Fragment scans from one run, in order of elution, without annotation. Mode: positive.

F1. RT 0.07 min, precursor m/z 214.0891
196.162 <1.00>
173.194 <0.42>
123.158 <0.33>
178.092 <0.18>
177.167 <0.16>
110.091 <0.15>
157.041 <0.14>
169.122 <0.13>
139.100 <0.12>
143.128 <0.11>

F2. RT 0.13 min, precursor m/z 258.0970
241.127 <1.00>
240.274 <0.98>
239.132 <0.29>
216.932 <0.25>
186.073 <0.22>
183.898 <0.22>
106.112 <0.18>
215.947 <0.15>
212.130 <0.12>
194.120 <0.08>

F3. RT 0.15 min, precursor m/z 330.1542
186.120 <1.00>
312.194 <0.50>
269.800 <0.39>
211.104 <0.32>
272.012 <0.28>
313.250 <0.26>
244.733 <0.25>
187.023 <0.23>
258.239 <0.22>
145.115 <0.19>

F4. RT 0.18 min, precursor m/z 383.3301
365.275 <1.00>
253.127 <0.15>
325.081 <0.13>
163.091 <0.12>
366.259 <0.11>
157.140 <0.10>
284.938 <0.09>
323.322 <0.08>
271.200 <0.08>
239.277 <0.07>

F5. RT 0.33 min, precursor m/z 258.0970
241.203 <1.00>
186.119 <0.64>
240.097 <0.46>
217.012 <0.32>
164.159 <0.29>
239.251 <0.28>
216.178 <0.23>
197.841 <0.22>
225.202 <0.22>
248.774 <0.21>

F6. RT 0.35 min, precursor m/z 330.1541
330.154 <1.00>
186.117 <0.17>
313.231 <0.17>
312.363 <0.13>
247.186 <0.07>
258.087 <0.07>
187.032 <0.06>
269.925 <0.05>
211.231 <0.05>
272.805 <0.04>

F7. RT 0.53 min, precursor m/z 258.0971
241.135 <1.00>
240.238 <0.35>
230.234 <0.24>
98.089 <0.23>
216.131 <0.14>
216.981 <0.13>
199.214 <0.12>
106.074 <0.11>
169.008 <0.10>
56.943 <0.09>

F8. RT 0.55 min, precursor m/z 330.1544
186.105 <1.00>
145.060 <0.77>
258.152 <0.76>
313.162 <0.68>
272.176 <0.63>
312.238 <0.56>
311.250 <0.42>
229.093 <0.35>
295.290 <0.34>
286.257 <0.30>

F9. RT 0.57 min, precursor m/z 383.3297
365.308 <1.00>
247.235 <0.19>
366.295 <0.11>
324.901 <0.11>
271.115 <0.10>
323.281 <0.09>
284.846 <0.08>
213.220 <0.07>
225.215 <0.06>
257.240 <0.06>

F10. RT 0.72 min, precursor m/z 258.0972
240.181 <1.00>
241.008 <0.65>
198.189 <0.39>
239.116 <0.25>
217.089 <0.20>
184.030 <0.16>
213.092 <0.13>
129.018 <0.12>
215.974 <0.11>
215.020 <0.10>

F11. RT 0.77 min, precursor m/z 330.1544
312.194 <1.00>
186.012 <0.89>
313.130 <0.84>
311.259 <0.63>
211.183 <0.57>
272.053 <0.45>
201.048 <0.36>
197.090 <0.32>
288.929 <0.31>
139.117 <0.29>

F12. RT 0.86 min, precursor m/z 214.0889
168.121 <1.00>
202.109 <0.29>
196.178 <0.29>
158.107 <0.25>
113.115 <0.21>
171.107 <0.14>
144.084 <0.11>
160.086 <0.07>
59.908 <0.07>
186.004 <0.05>

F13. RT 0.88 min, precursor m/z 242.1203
182.064 <1.00>
225.180 <0.78>
224.210 <0.76>
183.142 <0.31>
199.995 <0.24>
197.060 <0.23>
113.015 <0.15>
80.878 <0.14>
201.008 <0.14>
156.143 <0.14>

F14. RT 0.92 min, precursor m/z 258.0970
241.117 <1.00>
186.119 <0.83>
240.199 <0.71>
197.816 <0.44>
199.013 <0.42>
217.060 <0.41>
173.223 <0.39>
222.040 <0.26>
183.188 <0.21>
168.117 <0.20>

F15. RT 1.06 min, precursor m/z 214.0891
197.148 <1.00>
155.118 <0.92>
178.102 <0.70>
186.175 <0.46>
196.163 <0.41>
57.948 <0.33>
171.955 <0.25>
125.982 <0.23>
156.183 <0.20>
158.174 <0.19>

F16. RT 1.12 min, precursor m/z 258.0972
241.195 <1.00>
240.287 <0.80>
200.065 <0.34>
216.994 <0.25>
155.092 <0.16>
212.178 <0.13>
147.193 <0.11>
128.026 <0.11>
226.218 <0.11>
216.216 <0.09>

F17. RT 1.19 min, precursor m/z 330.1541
312.192 <1.00>
186.089 <0.84>
313.081 <0.68>
311.329 <0.51>
244.922 <0.36>
254.082 <0.34>
247.993 <0.27>
211.052 <0.24>
295.181 <0.24>
289.206 <0.21>

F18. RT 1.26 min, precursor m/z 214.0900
197.249 <1.00>
168.220 <0.83>
173.083 <0.40>
115.038 <0.34>
124.162 <0.29>
153.960 <0.29>
102.085 <0.26>
158.191 <0.15>
195.000 <0.13>
172.065 <0.11>

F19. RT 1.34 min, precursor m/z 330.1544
312.288 <1.00>
313.178 <0.62>
247.955 <0.55>
186.117 <0.48>
271.875 <0.46>
311.273 <0.39>
258.063 <0.24>
271.029 <0.21>
270.036 <0.18>
254.090 <0.16>

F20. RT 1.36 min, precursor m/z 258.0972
241.215 <1.00>
186.115 <0.77>
173.047 <0.55>
213.901 <0.49>
129.073 <0.47>
199.941 <0.40>
215.978 <0.33>
198.009 <0.28>
161.118 <0.28>
197.081 <0.20>

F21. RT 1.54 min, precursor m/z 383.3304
365.245 <1.00>
157.135 <0.18>
322.972 <0.16>
163.213 <0.14>
366.269 <0.14>
253.291 <0.12>
175.124 <0.10>
81.118 <0.07>
324.178 <0.07>
171.205 <0.06>

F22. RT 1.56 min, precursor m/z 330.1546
186.116 <1.00>
312.379 <0.93>
272.034 <0.61>
313.175 <0.54>
252.134 <0.49>
254.165 <0.46>
269.969 <0.40>
249.017 <0.38>
321.218 <0.30>
255.247 <0.29>

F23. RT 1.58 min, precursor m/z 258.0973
241.221 <1.00>
240.293 <0.74>
200.197 <0.61>
245.982 <0.53>
186.074 <0.52>
168.197 <0.43>
198.020 <0.40>
216.876 <0.37>
216.239 <0.34>
212.110 <0.29>

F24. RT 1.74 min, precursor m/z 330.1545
313.162 <1.00>
186.077 <0.92>
311.277 <0.75>
312.387 <0.66>
270.004 <0.56>
272.261 <0.48>
248.061 <0.34>
273.160 <0.33>
289.081 <0.29>
213.218 <0.24>

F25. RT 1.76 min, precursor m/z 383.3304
365.223 <1.00>
322.966 <0.22>
247.250 <0.18>
163.164 <0.18>
157.109 <0.17>
325.060 <0.13>
253.224 <0.11>
239.256 <0.09>
109.116 <0.08>
175.124 <0.08>

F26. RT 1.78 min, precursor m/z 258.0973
241.190 <1.00>
217.013 <0.48>
225.901 <0.31>
200.120 <0.28>
186.173 <0.23>
201.115 <0.21>
171.098 <0.18>
167.171 <0.12>
214.252 <0.11>
155.169 <0.11>

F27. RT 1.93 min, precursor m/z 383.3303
383.325 <1.00>
365.246 <0.55>
247.231 <0.12>
163.158 <0.07>
366.195 <0.06>
323.011 <0.06>
157.116 <0.05>
253.215 <0.04>
285.239 <0.04>
213.121 <0.04>

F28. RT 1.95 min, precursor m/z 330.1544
186.068 <1.00>
312.172 <0.83>
313.167 <0.72>
311.212 <0.40>
248.004 <0.28>
272.115 <0.25>
254.176 <0.24>
256.307 <0.24>
285.280 <0.24>
286.299 <0.18>

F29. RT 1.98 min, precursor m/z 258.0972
240.172 <1.00>
241.042 <0.67>
216.999 <0.49>
200.008 <0.28>
198.122 <0.27>
239.049 <0.26>
99.020 <0.22>
186.169 <0.21>
229.126 <0.19>
175.167 <0.17>

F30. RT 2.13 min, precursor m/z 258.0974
241.256 <1.00>
217.111 <0.67>
240.090 <0.64>
215.190 <0.34>
198.168 <0.32>
138.182 <0.31>
213.016 <0.28>
186.188 <0.24>
230.269 <0.19>
163.097 <0.19>

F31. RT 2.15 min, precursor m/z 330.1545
186.101 <1.00>
313.207 <0.77>
312.353 <0.75>
289.185 <0.68>
270.157 <0.46>
270.861 <0.41>
252.152 <0.37>
145.168 <0.36>
272.190 <0.35>
285.136 <0.34>

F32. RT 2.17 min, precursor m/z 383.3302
365.226 <1.00>
284.956 <0.48>
323.090 <0.19>
366.232 <0.16>
157.160 <0.12>
271.164 <0.09>
201.174 <0.09>
337.355 <0.09>
243.257 <0.08>
324.971 <0.07>

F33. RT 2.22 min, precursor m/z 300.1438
300.141 <1.00>
283.126 <0.14>
282.261 <0.12>
180.991 <0.02>
241.083 <0.02>
219.277 <0.02>
213.213 <0.02>
168.118 <0.01>
141.115 <0.01>
285.166 <0.01>

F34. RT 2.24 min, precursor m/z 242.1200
224.152 <1.00>
182.209 <0.59>
225.211 <0.41>
184.233 <0.38>
207.054 <0.30>
199.216 <0.22>
185.176 <0.17>
99.083 <0.16>
121.091 <0.13>
223.229 <0.13>

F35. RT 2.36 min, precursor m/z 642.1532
642.145 <1.00>
624.100 <0.04>
625.071 <0.03>
610.148 <0.03>
614.202 <0.02>
584.276 <0.01>
607.408 <0.01>
613.264 <0.01>
592.105 <0.01>
615.147 <0.01>

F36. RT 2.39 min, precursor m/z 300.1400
283.138 <1.00>
282.094 <0.31>
241.129 <0.12>
254.018 <0.08>
239.734 <0.06>
242.201 <0.04>
256.250 <0.03>
85.103 <0.03>
285.230 <0.03>
272.108 <0.03>

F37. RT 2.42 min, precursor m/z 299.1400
281.075 <1.00>
199.076 <0.42>
253.252 <0.31>
267.135 <0.24>
271.233 <0.22>
243.290 <0.18>
282.057 <0.17>
255.193 <0.16>
257.160 <0.16>
239.169 <0.14>

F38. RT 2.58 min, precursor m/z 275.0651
275.062 <1.00>
257.219 <0.27>
229.004 <0.14>
243.230 <0.12>
258.238 <0.11>
217.195 <0.10>
215.121 <0.09>
219.264 <0.07>
240.194 <0.06>
239.254 <0.06>

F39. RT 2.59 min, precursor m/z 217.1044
199.055 <1.00>
155.119 <0.53>
176.018 <0.20>
189.134 <0.20>
173.122 <0.18>
125.163 <0.14>
158.125 <0.12>
185.193 <0.11>
111.106 <0.08>
129.064 <0.08>

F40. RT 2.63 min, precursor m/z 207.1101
189.109 <1.00>
164.124 <0.28>
161.129 <0.21>
147.054 <0.21>
179.078 <0.17>
133.158 <0.14>
131.148 <0.11>
132.135 <0.10>
149.052 <0.10>
116.102 <0.08>

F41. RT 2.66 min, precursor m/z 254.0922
236.235 <1.00>
195.173 <0.83>
222.196 <0.72>
235.191 <0.58>
237.158 <0.53>
207.082 <0.32>
193.157 <0.24>
194.117 <0.24>
178.229 <0.23>
208.203 <0.21>

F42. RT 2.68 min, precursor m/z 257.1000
159.070 <1.00>
239.183 <0.60>
225.156 <0.28>
117.131 <0.27>
211.241 <0.26>
183.214 <0.18>
224.256 <0.15>
127.018 <0.09>
229.260 <0.09>
131.140 <0.08>

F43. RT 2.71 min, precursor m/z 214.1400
182.065 <1.00>
186.177 <0.81>
196.062 <0.75>
171.060 <0.44>
197.142 <0.40>
154.104 <0.32>
88.110 <0.24>
195.209 <0.21>
169.090 <0.13>
132.155 <0.13>

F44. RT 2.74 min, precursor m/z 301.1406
241.149 <1.00>
284.119 <0.95>
283.112 <0.68>
255.137 <0.44>
257.106 <0.24>
245.052 <0.17>
242.266 <0.15>
219.009 <0.14>
227.095 <0.13>
269.110 <0.10>

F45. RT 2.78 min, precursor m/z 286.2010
227.144 <1.00>
85.020 <0.22>
204.232 <0.12>
268.199 <0.04>
269.178 <0.03>
177.125 <0.03>
125.137 <0.02>
226.243 <0.02>

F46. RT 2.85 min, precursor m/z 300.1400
283.081 <1.00>
241.181 <0.30>
259.247 <0.06>
132.154 <0.04>
268.008 <0.04>
85.071 <0.03>

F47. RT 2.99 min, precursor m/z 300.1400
283.050 <1.00>
259.096 <0.25>
282.087 <0.11>
240.116 <0.11>
171.076 <0.10>
255.124 <0.05>
129.957 <0.04>
240.991 <0.03>
264.266 <0.02>
277.227 <0.02>

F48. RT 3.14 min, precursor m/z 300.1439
283.072 <1.00>
241.165 <0.23>
282.036 <0.13>
240.005 <0.05>
265.217 <0.04>
254.236 <0.03>
258.970 <0.03>
268.112 <0.03>
172.210 <0.03>
255.269 <0.02>

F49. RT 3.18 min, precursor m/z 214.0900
197.211 <1.00>
168.213 <0.47>
195.857 <0.43>
172.843 <0.37>
179.179 <0.32>
156.976 <0.29>
99.008 <0.23>
156.073 <0.17>
197.832 <0.09>
151.077 <0.08>

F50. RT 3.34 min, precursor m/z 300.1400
283.104 <1.00>
282.085 <0.27>
169.082 <0.19>
240.096 <0.06>
139.108 <0.04>
238.070 <0.04>
268.203 <0.03>
254.074 <0.03>
199.192 <0.03>
254.996 <0.02>

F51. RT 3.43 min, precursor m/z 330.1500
330.155 <1.00>
271.246 <0.53>
312.198 <0.47>
270.254 <0.23>
186.166 <0.19>
313.141 <0.17>
311.168 <0.15>
145.145 <0.13>
298.055 <0.11>
247.924 <0.10>

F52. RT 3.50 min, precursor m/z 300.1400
283.085 <1.00>
282.166 <0.29>
255.246 <0.11>
268.095 <0.08>
258.946 <0.06>
242.184 <0.05>
183.125 <0.04>
241.077 <0.04>
256.168 <0.04>
236.054 <0.04>

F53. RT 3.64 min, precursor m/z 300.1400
283.088 <1.00>
282.196 <0.30>
259.079 <0.11>
225.183 <0.07>
255.320 <0.06>
258.231 <0.06>
168.135 <0.05>
280.226 <0.05>
272.314 <0.04>
254.153 <0.04>

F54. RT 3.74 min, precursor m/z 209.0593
149.056 <1.00>
190.983 <0.81>
167.035 <0.52>

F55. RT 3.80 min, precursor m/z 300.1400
283.194 <1.00>
244.191 <0.16>
254.210 <0.11>
240.150 <0.11>
239.174 <0.08>
168.053 <0.07>
232.038 <0.06>
226.182 <0.06>
283.849 <0.06>
281.305 <0.06>

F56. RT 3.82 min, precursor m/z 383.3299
383.332 <1.00>
365.305 <0.49>
247.228 <0.13>
323.188 <0.12>
366.329 <0.08>
163.152 <0.07>
327.261 <0.06>
325.370 <0.05>
157.145 <0.05>
145.158 <0.04>

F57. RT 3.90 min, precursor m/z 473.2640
455.283 <1.00>
473.263 <0.72>
415.076 <0.71>
413.253 <0.57>
454.408 <0.41>
391.061 <0.30>
437.227 <0.29>
456.236 <0.28>
417.238 <0.20>
429.142 <0.20>

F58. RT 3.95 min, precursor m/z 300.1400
283.159 <1.00>
282.249 <0.18>
265.226 <0.07>
254.286 <0.03>
239.949 <0.03>
255.187 <0.03>
281.313 <0.03>
258.909 <0.03>
226.202 <0.03>
267.148 <0.02>

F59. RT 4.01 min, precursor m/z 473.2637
455.163 <1.00>
415.189 <0.62>
437.217 <0.44>
413.135 <0.31>
456.232 <0.23>
343.027 <0.21>
320.927 <0.19>
357.164 <0.17>
390.818 <0.16>
414.352 <0.15>

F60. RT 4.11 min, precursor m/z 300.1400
283.225 <1.00>
282.077 <0.72>
225.229 <0.18>
240.848 <0.16>
170.987 <0.09>
199.008 <0.08>
265.214 <0.07>
245.149 <0.06>
259.084 <0.05>
289.155 <0.05>

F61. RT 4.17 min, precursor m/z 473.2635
455.188 <1.00>
437.136 <0.55>
415.110 <0.34>
413.041 <0.30>
456.102 <0.25>
357.128 <0.17>
427.153 <0.13>
417.234 <0.11>
428.959 <0.10>
344.953 <0.09>

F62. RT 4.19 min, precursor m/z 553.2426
495.178 <1.00>
535.323 <0.10>
517.262 <0.07>
492.992 <0.05>
495.793 <0.05>
534.401 <0.03>
481.259 <0.02>

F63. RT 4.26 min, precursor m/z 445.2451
445.245 <1.00>
427.321 <0.52>
409.310 <0.29>
300.148 <0.28>
341.019 <0.28>
145.103 <0.17>
204.939 <0.14>
399.324 <0.12>
362.932 <0.11>
385.176 <0.10>

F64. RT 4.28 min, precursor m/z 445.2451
428.975 <1.00>
427.410 <0.83>
386.867 <0.27>
409.295 <0.25>
426.677 <0.17>
385.250 <0.12>
399.288 <0.12>
333.144 <0.10>
369.307 <0.10>
436.879 <0.10>

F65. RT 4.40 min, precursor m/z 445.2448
445.245 <1.00>
427.319 <0.51>
341.018 <0.33>
399.325 <0.21>
385.311 <0.19>
409.305 <0.17>
385.185 <0.15>
358.336 <0.14>
229.915 <0.13>
107.952 <0.13>

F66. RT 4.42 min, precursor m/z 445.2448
429.108 <1.00>
427.245 <0.82>
409.368 <0.27>
428.365 <0.20>
385.130 <0.20>
387.208 <0.16>
401.206 <0.11>
399.416 <0.09>
287.262 <0.08>
333.225 <0.07>

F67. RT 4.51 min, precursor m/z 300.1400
300.136 <1.00>
283.175 <0.27>
240.220 <0.07>
106.049 <0.07>
272.188 <0.05>
178.830 <0.03>
258.988 <0.03>
257.826 <0.03>
143.098 <0.03>
250.195 <0.03>

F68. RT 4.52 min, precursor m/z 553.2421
495.190 <1.00>
439.127 <0.36>
369.182 <0.17>
327.314 <0.06>
462.090 <0.06>
412.044 <0.06>
152.025 <0.06>
479.207 <0.06>
325.241 <0.06>
365.153 <0.05>

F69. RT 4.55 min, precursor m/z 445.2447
429.025 <1.00>
427.350 <0.99>
385.163 <0.32>
445.249 <0.24>
409.231 <0.18>
362.945 <0.13>
436.916 <0.13>
341.139 <0.12>
399.387 <0.11>
386.213 <0.11>

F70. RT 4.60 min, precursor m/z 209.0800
149.045 <1.00>
191.015 <0.88>
167.020 <0.59>

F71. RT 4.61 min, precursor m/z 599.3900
599.388 <1.00>
184.169 <0.29>
298.200 <0.28>
385.268 <0.12>
499.301 <0.08>
216.122 <0.07>
166.159 <0.02>
285.180 <0.02>
302.196 <0.02>
123.117 <0.01>

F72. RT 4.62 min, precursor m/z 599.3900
298.102 <1.00>
184.110 <0.37>
499.382 <0.22>
385.279 <0.21>
581.228 <0.17>
539.004 <0.16>
216.071 <0.14>
590.651 <0.14>
541.018 <0.13>
536.976 <0.13>

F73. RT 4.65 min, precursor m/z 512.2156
494.362 <1.00>
495.350 <0.96>
469.487 <0.26>
184.052 <0.18>
503.418 <0.18>
327.237 <0.13>
451.813 <0.13>
427.077 <0.11>
454.297 <0.10>
493.397 <0.10>

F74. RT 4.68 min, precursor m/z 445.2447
429.184 <1.00>
427.361 <0.73>
385.083 <0.24>
333.119 <0.24>
409.304 <0.20>
387.073 <0.20>
362.937 <0.15>
315.110 <0.15>
401.388 <0.13>
368.427 <0.13>

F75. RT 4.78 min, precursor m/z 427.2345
185.117 <1.00>
139.112 <0.28>
203.128 <0.17>
121.100 <0.16>
128.953 <0.11>
409.309 <0.11>
262.981 <0.07>
281.733 <0.07>
293.303 <0.07>
115.970 <0.07>

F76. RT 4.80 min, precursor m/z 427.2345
315.253 <1.00>
185.140 <0.52>
409.320 <0.37>
410.279 <0.22>
297.266 <0.19>
203.045 <0.13>
367.164 <0.10>
345.019 <0.10>
269.185 <0.09>
427.235 <0.09>

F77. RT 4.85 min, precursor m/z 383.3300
365.248 <1.00>
366.198 <0.26>
247.200 <0.11>
323.126 <0.10>
157.093 <0.10>
109.147 <0.08>
325.147 <0.08>
163.130 <0.07>
271.277 <0.06>
211.196 <0.06>

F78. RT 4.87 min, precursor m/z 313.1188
256.989 <1.00>
83.022 <0.60>
174.940 <0.22>
295.225 <0.14>
227.108 <0.07>
253.182 <0.07>
239.252 <0.05>
283.265 <0.04>
294.139 <0.04>
109.107 <0.04>

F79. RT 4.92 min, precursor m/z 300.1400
283.224 <1.00>
282.140 <0.69>
240.127 <0.47>
264.020 <0.35>
254.134 <0.23>
258.984 <0.22>
159.046 <0.15>
182.144 <0.13>
168.139 <0.12>
242.285 <0.11>

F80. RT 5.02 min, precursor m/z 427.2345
315.204 <1.00>
185.125 <0.55>
410.386 <0.25>
297.179 <0.22>
409.403 <0.22>
269.281 <0.15>
203.138 <0.14>
345.035 <0.12>
367.150 <0.12>
427.240 <0.10>

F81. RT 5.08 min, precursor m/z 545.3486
527.420 <1.00>
485.200 <0.59>
488.169 <0.34>
463.055 <0.32>
487.212 <0.31>
528.277 <0.31>
501.086 <0.29>
477.983 <0.28>
526.758 <0.28>
537.022 <0.25>

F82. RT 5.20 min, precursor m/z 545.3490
536.203 <1.00>
527.343 <0.93>
484.966 <0.62>
478.214 <0.41>
487.083 <0.40>
526.436 <0.34>
528.386 <0.32>
488.259 <0.31>
485.837 <0.27>
509.167 <0.26>

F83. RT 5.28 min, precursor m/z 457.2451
156.138 <1.00>
439.355 <0.34>
343.264 <0.14>
157.141 <0.10>
410.263 <0.08>
425.262 <0.07>
201.162 <0.05>
128.954 <0.05>
387.843 <0.05>
229.142 <0.05>

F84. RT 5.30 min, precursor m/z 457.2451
439.325 <1.00>
399.164 <0.21>
397.071 <0.20>
416.146 <0.15>
413.123 <0.13>
156.184 <0.12>
343.246 <0.12>
440.236 <0.10>
411.333 <0.09>
438.512 <0.09>

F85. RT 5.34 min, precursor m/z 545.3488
527.319 <1.00>
478.349 <0.66>
489.173 <0.27>
487.211 <0.27>
485.184 <0.24>
419.307 <0.16>
473.066 <0.16>
500.025 <0.15>
459.707 <0.15>
479.110 <0.15>

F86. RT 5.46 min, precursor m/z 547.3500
530.343 <1.00>
529.384 <0.84>
528.521 <0.31>
538.532 <0.12>
489.043 <0.12>
487.160 <0.09>
371.138 <0.06>
503.260 <0.05>
499.108 <0.04>
403.255 <0.04>

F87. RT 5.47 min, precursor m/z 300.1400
283.197 <1.00>
282.229 <0.88>
240.141 <0.29>
255.158 <0.14>
119.124 <0.14>
264.080 <0.10>
270.014 <0.09>
116.074 <0.09>
190.192 <0.09>
290.978 <0.09>

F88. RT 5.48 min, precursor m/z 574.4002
133.085 <1.00>
556.542 <0.80>
357.152 <0.66>
184.072 <0.62>
280.265 <0.60>
261.978 <0.56>
555.961 <0.51>
458.965 <0.50>
424.276 <0.43>

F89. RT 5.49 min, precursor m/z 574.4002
574.393 <1.00>
556.410 <0.92>
557.368 <0.87>
555.389 <0.47>
514.326 <0.30>
565.439 <0.25>
539.236 <0.21>
481.283 <0.19>
471.224 <0.18>
488.356 <0.17>

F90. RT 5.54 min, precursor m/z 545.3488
527.506 <1.00>
459.006 <0.59>
545.343 <0.57>
184.192 <0.43>
528.457 <0.40>
446.114 <0.38>
459.902 <0.33>
501.293 <0.32>
385.218 <0.31>
542.946 <0.30>

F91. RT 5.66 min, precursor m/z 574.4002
133.086 <1.00>
376.171 <0.34>
177.112 <0.29>
160.918 <0.29>
224.073 <0.25>
341.167 <0.24>
193.812 <0.22>
346.176 <0.22>
90.057 <0.22>
195.214 <0.20>

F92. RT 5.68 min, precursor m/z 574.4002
556.454 <1.00>
524.628 <0.84>
574.395 <0.69>
520.622 <0.36>
557.426 <0.33>
555.459 <0.32>
565.881 <0.24>
488.299 <0.22>
514.285 <0.20>
455.064 <0.18>

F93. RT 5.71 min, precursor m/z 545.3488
515.653 <1.00>
536.543 <0.88>
459.354 <0.75>
444.344 <0.74>
510.395 <0.65>
485.161 <0.59>
491.839 <0.55>
468.942 <0.45>
526.422 <0.43>
387.464 <0.42>

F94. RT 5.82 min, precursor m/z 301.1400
283.197 <1.00>
245.218 <0.58>
255.285 <0.35>
231.201 <0.19>
273.067 <0.15>
187.115 <0.14>
241.077 <0.13>
207.222 <0.10>
148.982 <0.09>
244.301 <0.08>

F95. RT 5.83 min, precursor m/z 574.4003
556.440 <1.00>
557.534 <0.30>
488.382 <0.21>
555.486 <0.19>
524.859 <0.09>
487.551 <0.07>
514.451 <0.06>
385.235 <0.06>
516.286 <0.05>
520.356 <0.05>

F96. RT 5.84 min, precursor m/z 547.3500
529.425 <1.00>
530.383 <0.88>
538.192 <0.69>
528.639 <0.24>
538.856 <0.23>
487.210 <0.10>
475.708 <0.07>
371.122 <0.06>
474.661 <0.05>
488.989 <0.04>

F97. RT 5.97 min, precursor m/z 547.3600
529.441 <1.00>
530.391 <0.94>
528.795 <0.35>
538.246 <0.14>
487.326 <0.09>
538.903 <0.08>
489.263 <0.07>
371.219 <0.05>
488.399 <0.04>
511.561 <0.03>

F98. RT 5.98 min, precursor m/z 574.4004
133.085 <1.00>
377.197 <0.59>
375.171 <0.53>
432.235 <0.46>
361.958 <0.34>
237.097 <0.29>

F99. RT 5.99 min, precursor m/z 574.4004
481.016 <1.00>
556.392 <0.36>
481.790 <0.29>
488.210 <0.25>
555.324 <0.16>
565.506 <0.08>
487.410 <0.08>
557.266 <0.07>
472.511 <0.06>
473.335 <0.06>

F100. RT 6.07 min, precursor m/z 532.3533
375.171 <1.00>
431.233 <0.84>
487.296 <0.32>
532.353 <0.05>
319.109 <0.04>

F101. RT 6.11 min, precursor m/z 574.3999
481.069 <1.00>
481.883 <0.24>
516.321 <0.15>
556.488 <0.12>
565.243 <0.09>
555.504 <0.08>
488.598 <0.08>
487.790 <0.07>
472.731 <0.06>
466.715 <0.05>

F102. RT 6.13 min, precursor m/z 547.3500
530.411 <1.00>
529.448 <0.64>
487.207 <0.11>
528.600 <0.10>
538.416 <0.06>
511.231 <0.05>
371.182 <0.04>
133.155 <0.03>
488.377 <0.03>
149.113 <0.03>

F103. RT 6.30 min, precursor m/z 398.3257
339.221 <1.00>
237.137 <0.25>
219.254 <0.18>
255.117 <0.14>
269.183 <0.13>
84.957 <0.13>
283.081 <0.11>
241.035 <0.07>
381.291 <0.05>
380.214 <0.05>

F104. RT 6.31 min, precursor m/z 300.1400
241.191 <1.00>
282.150 <0.94>
240.219 <0.88>
283.349 <0.65>
278.258 <0.40>
244.262 <0.32>
225.259 <0.29>
264.279 <0.26>
242.116 <0.24>
258.874 <0.23>

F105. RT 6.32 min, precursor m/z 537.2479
282.051 <1.00>
281.051 <0.90>
416.035 <0.65>
149.044 <0.50>
273.028 <0.41>
339.250 <0.37>
340.252 <0.37>
342.018 <0.34>
147.065 <0.33>
385.176 <0.32>

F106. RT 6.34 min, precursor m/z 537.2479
519.427 <1.00>
520.162 <0.73>
528.223 <0.71>
479.198 <0.45>
504.173 <0.27>
528.949 <0.20>
501.487 <0.17>
518.474 <0.17>
477.369 <0.12>
281.191 <0.12>

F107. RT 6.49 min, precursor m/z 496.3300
477.296 <1.00>
478.301 <0.58>
184.051 <0.35>
185.047 <0.13>
104.109 <0.10>
186.022 <0.04>
105.077 <0.03>

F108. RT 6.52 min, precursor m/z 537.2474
479.148 <1.00>
519.445 <0.35>
528.148 <0.25>
520.237 <0.18>
501.371 <0.11>
504.113 <0.11>
518.474 <0.10>
477.248 <0.09>
528.964 <0.07>
281.212 <0.04>

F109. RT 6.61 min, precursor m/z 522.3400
184.073 <1.00>
185.077 <0.39>
458.406 <0.32>
486.401 <0.30>
186.077 <0.28>
457.403 <0.23>
504.411 <0.19>
468.390 <0.18>
485.399 <0.16>
503.409 <0.12>

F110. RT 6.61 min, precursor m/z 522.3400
504.372 <1.00>
184.057 <0.76>
503.412 <0.44>
185.043 <0.32>
485.397 <0.22>
186.055 <0.21>
486.486 <0.15>
457.448 <0.13>
467.440 <0.12>
458.514 <0.09>

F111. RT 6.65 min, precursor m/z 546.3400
184.073 <1.00>
104.107 <0.37>
185.077 <0.28>
186.077 <0.10>
527.332 <0.09>
105.110 <0.09>
546.345 <0.09>
528.335 <0.06>
124.999 <0.02>

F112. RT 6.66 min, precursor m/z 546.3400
527.339 <1.00>
184.043 <0.22>
528.288 <0.18>
185.065 <0.06>

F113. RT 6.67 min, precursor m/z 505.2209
487.290 <1.00>
445.114 <0.53>
486.355 <0.51>
407.249 <0.34>
468.357 <0.28>
469.449 <0.28>
363.251 <0.24>
364.298 <0.17>
488.272 <0.15>
446.229 <0.10>

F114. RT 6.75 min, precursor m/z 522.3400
503.342 <1.00>
184.109 <0.24>
504.208 <0.23>
185.068 <0.07>

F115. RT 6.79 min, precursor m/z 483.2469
483.247 <1.00>
184.073 <0.93>
104.107 <0.36>
146.981 <0.23>
337.273 <0.12>
464.313 <0.11>
439.221 <0.03>
185.077 <0.03>
299.258 <0.03>
258.110 <0.02>

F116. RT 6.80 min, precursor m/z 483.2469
464.317 <1.00>
465.297 <0.40>
184.048 <0.35>
104.099 <0.13>
146.940 <0.05>
359.223 <0.05>
337.388 <0.03>
185.056 <0.03>

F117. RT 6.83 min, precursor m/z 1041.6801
184.073 <1.00>
104.107 <0.58>
521.342 <0.50>
520.339 <0.33>
522.345 <0.33>
185.077 <0.18>
105.110 <0.10>
503.332 <0.10>
502.329 <0.08>
504.334 <0.06>

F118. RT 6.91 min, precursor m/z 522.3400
504.313 <1.00>
503.326 <0.50>
184.064 <0.29>
185.013 <0.10>
186.036 <0.05>
502.329 <0.04>
461.153 <0.02>

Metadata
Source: Homo sapiens
Acquired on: LTQ Velos ETD
Preparation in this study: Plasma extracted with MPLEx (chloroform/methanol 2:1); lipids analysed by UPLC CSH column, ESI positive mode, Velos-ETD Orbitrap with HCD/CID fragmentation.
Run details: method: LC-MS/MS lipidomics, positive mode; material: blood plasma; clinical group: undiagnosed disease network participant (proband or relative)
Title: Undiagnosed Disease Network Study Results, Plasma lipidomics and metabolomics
